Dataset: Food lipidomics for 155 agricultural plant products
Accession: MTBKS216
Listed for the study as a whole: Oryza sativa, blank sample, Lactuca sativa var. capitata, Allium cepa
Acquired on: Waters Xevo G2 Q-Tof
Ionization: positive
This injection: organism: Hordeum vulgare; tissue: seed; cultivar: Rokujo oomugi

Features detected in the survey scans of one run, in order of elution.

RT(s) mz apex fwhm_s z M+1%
629 201.114 6.7e2 4 - -
629 1147.906 6.1e2 4 - -
629 1129.013 1.4e3 6 - -
629 820.756 7.9e2 2 - -
629 183.106 7.1e2 4 - -
629 1148.847 5.7e2 5 - -
630 420.319 1.6e3 20 - -
630 987.905 1.6e3 9 - -
630 190.960 1.4e3 5 - -
630 972.871 1.2e3 5 - -
630 207.156 7.3e2 16 - -
630 1168.018 6.5e2 3 - -
630 213.109 6.1e2 6 - -
630 151.100 9.9e2 11 - -
630 428.385 6.4e2 4 - -
630 225.141 6.3e2 2 - -
630 171.134 5.8e2 4 - -
630 167.108 5.8e2 15 - -
630 444.398 5.7e2 3 - -
631 1130.004 5.7e2 7 - -
632 399.343 1.4e3 9 - -
632 896.766 6.2e2 6 - -
632 229.144 5.8e2 2 - -
632 167.105 7.9e2 3 - -
632 182.187 6.2e2 1 - -
633 239.167 7.5e2 2 - -
633 251.186 1.8e3 35 - -
633 998.910 1.4e3 4 - -
633 229.196 8.0e2 4 - -
633 338.339 6.7e2 2 - -
633 231.161 8.9e2 2 - -
633 207.160 8.2e2 2 - -
633 237.173 7.7e2 3 - -
633 909.875 9.8e2 3 - -
633 207.165 9.8e2 2 - -
633 111.091 5.8e2 3 - -
634 444.404 7.7e2 3 - -
634 960.877 1.3e3 2 - -
634 999.914 9.9e2 6 1 49
634 155.107 6.4e2 10 - -
634 101.058 6.1e2 2 - -
634 1153.011 7.2e2 2 - -
634 428.380 6.8e2 3 - -
634 139.048 6.5e2 5 - -
634 205.089 6.4e2 5 - -
635 420.322 1.3e3 2 - -
635 908.859 1.3e3 3 - -
635 413.262 1.0e3 1 - -
635 211.133 7.3e2 8 - -
635 949.875 6.4e2 2 - -
635 258.120 8.3e2 2 - -
635 163.131 7.7e2 6 - -
635 420.318 1.5e3 12 - -
635 227.127 1.2e3 18 - -
636 157.086 6.9e2 5 - -
636 908.906 6.8e2 2 - -
636 371.312 1.1e3 2 - -
636 103.113 1.1e3 4 - -
636 171.134 6.5e2 2 - -
636 251.187 1.8e3 5 - -
636 193.144 1.1e3 5 - -
636 909.881 1.1e3 1 - -
636 900.800 9.2e2 4 - -
636 371.323 7.1e2 6 - -
636 237.148 5.8e2 2 - -
637 972.885 1.4e3 3 - -
637 427.380 1.8e3 5 - -
637 413.267 6.4e2 4 - -
637 102.090 6.3e2 7 - -
637 874.765 6.1e2 2 - -
638 963.910 9.8e2 2 - -
638 948.913 7.8e2 3 - -
638 188.958 1.6e3 14 - -
638 939.849 9.6e2 9 - -
638 1103.996 7.4e2 4 1 65
638 946.880 6.0e2 1 - -
638 157.083 1.1e3 4 - -
638 183.102 1.1e3 57 - -
638 966.866 1.0e3 1 - -
639 936.881 1.9e3 4 1 27
639 976.909 1.3e3 4 - -
639 1011.917 6.7e2 7 1 64
639 171.105 6.0e2 7 - -
639 1102.997 1.5e3 3 1 104
639 949.896 9.8e2 5 - -
639 444.397 5.9e2 4 - -
640 975.909 1.3e3 8 - -
641 965.848 1.6e3 4 - -
641 936.906 1.0e3 4 - -
641 205.087 5.8e2 5 - -
642 195.114 8.6e2 3 - -
643 450.349 5.8e2 6 - -
644 251.195 7.0e2 6 - -
644 991.868 6.2e2 5 - -
644 998.911 1.8e3 6 - -
644 1027.930 1.1e3 6 - -
644 293.173 7.5e2 4 - -
644 288.175 6.3e2 3 - -
644 989.938 6.0e2 7 - -
645 1003.921 1.0e3 9 - -
645 195.124 6.4e2 7 - -
645 1000.912 6.1e2 8 - -
645 872.763 7.3e2 13 - -
646 129.102 1.6e3 11 - -
646 399.347 1.5e3 18 - -
646 963.900 1.3e3 6 - -
646 1013.902 6.0e2 3 - -
646 445.403 5.8e2 3 - -
646 981.849 5.7e2 5 - -
647 966.853 1.2e3 9 1 55
647 1103.008 8.2e2 7 - -
648 1013.948 9.3e2 4 1 38
648 309.224 7.1e2 11 - -
648 1012.915 1.5e3 5 - -
649 450.359 7.5e2 3 - -
649 115.077 6.6e2 4 - -
649 982.818 8.8e2 9 - -
649 444.406 7.2e2 6 - -
649 195.132 5.9e2 3 - -
650 1027.941 9.9e2 5 - -
650 262.164 6.4e2 4 - -
650 1013.921 6.1e2 2 - -
651 153.092 6.8e2 4 - -
651 1028.962 1.0e3 3 - -
651 207.159 7.5e2 3 - -
652 371.317 1.1e3 5 - -
652 991.866 1.0e3 5 1 90
652 922.871 9.9e2 6 - -
652 1156.031 8.5e2 5 - -
652 135.100 6.0e2 7 - -
652 227.128 1.1e3 2 - -
652 1013.945 5.8e2 2 - -
652 872.777 6.4e2 8 - -
653 948.898 1.2e3 2 1 60
653 413.263 9.1e2 3 - -
653 975.915 7.9e2 4 - -
653 338.340 6.0e2 4 - -
653 169.087 1.6e3 1 - -
653 114.092 7.1e2 2 - -
653 400.344 6.2e2 2 - -
653 1155.056 5.7e2 3 - -
653 229.140 6.2e2 3 - -
653 195.127 1.0e3 5 - -
653 948.876 9.9e2 3 - -
653 151.097 9.6e2 13 - -
653 156.105 7.4e2 2 - -
654 1027.919 8.8e2 1 1 84
654 211.133 8.2e2 3 - -
654 371.314 1.1e3 10 - -
654 167.035 6.7e2 3 - -
654 1001.917 6.3e2 3 1 62
654 119.087 6.2e2 1 - -
654 139.048 7.3e2 2 - -
654 171.102 6.7e2 11 - -
654 139.074 8.7e2 1 - -
655 874.785 1.0e3 3 - -
655 949.895 1.0e3 3 - -
655 167.106 9.3e2 1 - -
655 428.375 6.3e2 2 - -
655 255.162 6.3e2 2 - -
655 171.149 1.3e3 33 - -
655 444.401 1.4e3 2 - -
655 449.343 6.5e2 2 - -
655 309.229 6.2e2 5 - -
656 177.059 8.0e2 2 - -
656 989.907 7.6e2 2 - -
656 237.176 6.2e2 2 - -
656 251.186 1.8e3 10 - -
656 872.767 7.9e2 6 - -
656 169.083 9.1e2 3 - -
656 171.144 8.1e2 2 - -
657 123.082 5.8e2 7 - -
657 371.307 8.2e2 4 - -
657 974.901 8.1e2 2 - -
657 413.266 7.9e2 7 - -
658 229.145 7.8e2 4 - -
658 1053.957 6.2e2 1 - -
658 477.370 6.2e2 3 - -
658 428.383 5.9e2 2 - -
658 213.150 6.4e2 4 - -
658 950.908 6.1e2 2 - -
658 227.197 5.7e2 2 - -
659 896.780 1.0e3 4 - -
659 898.779 7.8e2 2 1 51
659 900.804 6.7e2 2 - -
659 245.140 6.4e2 1 - -
660 1014.961 8.4e2 3 - -
660 195.127 8.3e2 3 - -
660 155.107 5.8e2 6 - -
660 1026.936 1.1e3 2 1 24
660 114.091 6.5e2 7 - -
660 309.232 6.5e2 2 - -
660 101.057 8.9e2 3 - -
660 1054.961 8.2e2 4 - -
661 201.112 7.4e2 3 - -
661 102.092 6.8e2 14 - -
661 450.354 5.9e2 4 - -
661 227.127 1.4e3 4 - -
661 255.157 8.4e2 6 - -
661 205.087 7.7e2 3 - -
